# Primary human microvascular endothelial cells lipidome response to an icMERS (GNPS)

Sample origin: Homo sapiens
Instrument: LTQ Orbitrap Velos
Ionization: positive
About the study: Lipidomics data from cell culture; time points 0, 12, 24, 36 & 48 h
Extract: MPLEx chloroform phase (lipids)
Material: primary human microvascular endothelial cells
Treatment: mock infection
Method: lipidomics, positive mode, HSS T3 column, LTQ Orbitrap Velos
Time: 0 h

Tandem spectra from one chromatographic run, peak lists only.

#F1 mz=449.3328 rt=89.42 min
99.1268  26
141.1103  97
142.0930  94
143.1705  17
149.9842  8
289.0332  38
290.1750  100
291.1449  95
307.2421  14
308.3333  26
309.2867  35
391.1448  8
403.4050  7
431.4374  10

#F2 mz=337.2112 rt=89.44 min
140.1710  10
151.1711  16
165.1913  12
197.2301  14
236.2860  15
239.2691  10
251.1818  13
259.2644  14
277.2607  14
279.1908  21
281.9448  12
311.0303  15
319.2760  100
320.3882  36

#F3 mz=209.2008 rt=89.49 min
139.1170  9
148.9758  100
167.0070  46
190.1706  5
191.0567  85

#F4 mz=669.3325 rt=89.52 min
167.1052  4
295.3672  78
313.1309  4
339.9539  29
436.0323  7
532.7073  6
550.9612  16
552.6730  29
609.4156  4
611.3292  4
624.4337  4
650.5734  12
651.7426  40
652.4902  100

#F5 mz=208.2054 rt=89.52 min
100.1120  1
208.2056  100

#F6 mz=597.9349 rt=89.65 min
284.2965  14
323.3888  16
408.3539  14
436.4264  16
504.3369  15
511.0483  37
513.0844  28
525.4512  28
537.7495  61
539.0572  39
541.5070  15
543.4728  26
580.4908  66
581.4454  100

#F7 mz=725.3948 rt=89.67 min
340.0530  31
351.3424  100
364.3572  34
365.3021  17
594.9375  10
608.7923  95
627.7014  43
640.2838  12
665.6070  17
666.6104  78
706.8560  16
707.5375  36
708.5274  63
717.1586  13

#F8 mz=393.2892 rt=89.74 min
122.9484  6
149.0554  42
150.0722  37
151.0733  21
155.0972  7
168.1948  12
169.0957  17
279.2113  9
280.2621  40
281.2191  74
331.7138  6
335.1071  7
375.3568  27
376.3006  100

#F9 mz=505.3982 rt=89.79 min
139.1763  19
175.0785  24
283.0389  24
311.2342  21
319.2340  19
371.2646  24
430.9365  32
445.2857  66
447.0861  62
464.0438  19
477.3781  93
486.8500  20
488.2831  64
497.0773  100

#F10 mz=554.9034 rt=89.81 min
470.3730  12
497.4264  4
536.6557  10
537.8311  100

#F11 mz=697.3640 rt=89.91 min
305.3729  21
311.3850  17
340.0596  41
525.2739  5
550.4557  4
552.8554  13
573.6129  8
580.7087  26
612.3758  7
638.5300  7
641.6315  5
662.0378  6
678.7745  13
680.2100  100

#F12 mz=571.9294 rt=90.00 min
274.1479  16
296.1041  17
383.3422  23
431.1824  100
457.4487  17
512.1761  17
513.0867  19
514.6857  14
516.3348  31
553.5306  15
554.5223  60
555.4130  63
563.2058  65
563.9643  27
